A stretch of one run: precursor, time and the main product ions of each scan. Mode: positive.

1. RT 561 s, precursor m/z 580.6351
59.0649,2.4|301.1400,35.9|302.1434,32.1|562.6188,2.7|580.6332,100.0

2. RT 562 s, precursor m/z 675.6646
360.3521,14.6|640.6279,100.0|675.6646,13.4

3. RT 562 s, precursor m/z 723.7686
337.2729,23.9|338.2776,21.3|424.3853,5.5|425.3994,22.6|426.4016,34.7|551.3193,4.0|607.3852,4.3|663.4529,18.8|688.6274,100.0|706.6368,6.4|
723.7742,4.6

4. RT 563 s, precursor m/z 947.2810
59.0648,2.5|383.4392,1.7|888.7459,1.3|894.7162,5.2|947.2849,100.0

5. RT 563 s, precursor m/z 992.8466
264.2668,3.7|427.3044,1.2|530.5270,2.3|548.5392,8.6|566.5425,1.2|574.5538,3.9|576.5684,1.4|592.5733,1.8|602.6025,1.8|974.8292,28.9|
992.8386,100.0

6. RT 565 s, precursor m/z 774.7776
88.1127,7.2|184.0733,34.8|282.2837,8.6|338.3097,6.5|338.3389,18.5|339.2916,49.2|382.4342,10.6|383.4448,36.1|384.4461,7.4|395.3656,9.7|
594.6066,6.5|603.5316,14.8|612.6004,17.1|633.5695,14.6|659.5792,5.1|659.6037,10.0|686.6453,14.0|687.6762,18.2|687.6940,19.3|756.6245,4.9|
757.5760,4.9|774.7728,100.0

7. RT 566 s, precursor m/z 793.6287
264.2609,1.2|313.2773,0.9|366.3663,0.8|491.4146,0.8|513.3980,1.7|595.4777,0.7|606.5344,1.1|606.5695,1.0|607.5526,1.1|608.5508,0.9|
608.5845,0.8|623.5140,1.5|652.5416,3.2|691.6530,0.6|692.6566,3.0|733.5102,0.8|735.6104,0.8|763.5015,0.8|776.4495,0.8|791.1273,0.6|
791.1650,1.0|793.6251,100.0

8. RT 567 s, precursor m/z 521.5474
59.0634,8.1|197.0760,25.8|324.3709,6.3|357.3757,29.8|426.4675,10.9|427.4633,77.9|433.4315,7.3|480.5521,90.8|521.5446,100.0

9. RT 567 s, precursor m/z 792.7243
184.0718,2.3|184.0873,0.7|264.2755,1.1|321.2201,0.7|340.3023,0.9|480.5396,3.6|481.5707,2.4|493.3736,0.8|605.5449,2.2|606.5463,2.9|
606.5642,1.8|607.5544,15.6|651.5090,2.9|651.5384,8.1|691.6382,4.6|705.6917,1.0|734.5311,1.3|734.5693,4.4|775.6236,3.4|792.7253,100.0

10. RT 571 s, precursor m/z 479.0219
88.1142,100.0|89.1195,8.5

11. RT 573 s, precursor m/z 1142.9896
480.5496,100.0|1142.9922,68.2

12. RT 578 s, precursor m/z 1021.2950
59.0637,3.3|239.2413,1.9|264.2654,6.7|401.2834,1.4|558.5689,1.7|576.5751,7.7|577.5650,3.5|602.5820,6.6|604.5884,1.6|620.5973,3.4|
1002.8582,33.7|1003.8655,24.4|1021.3068,100.0

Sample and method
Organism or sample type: Mus musculus
Sample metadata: treatment: high-fat diet plus streptozotocin; material: dorsal root ganglia; time: 16 weeks of age; strain: C57BL/6
Dataset: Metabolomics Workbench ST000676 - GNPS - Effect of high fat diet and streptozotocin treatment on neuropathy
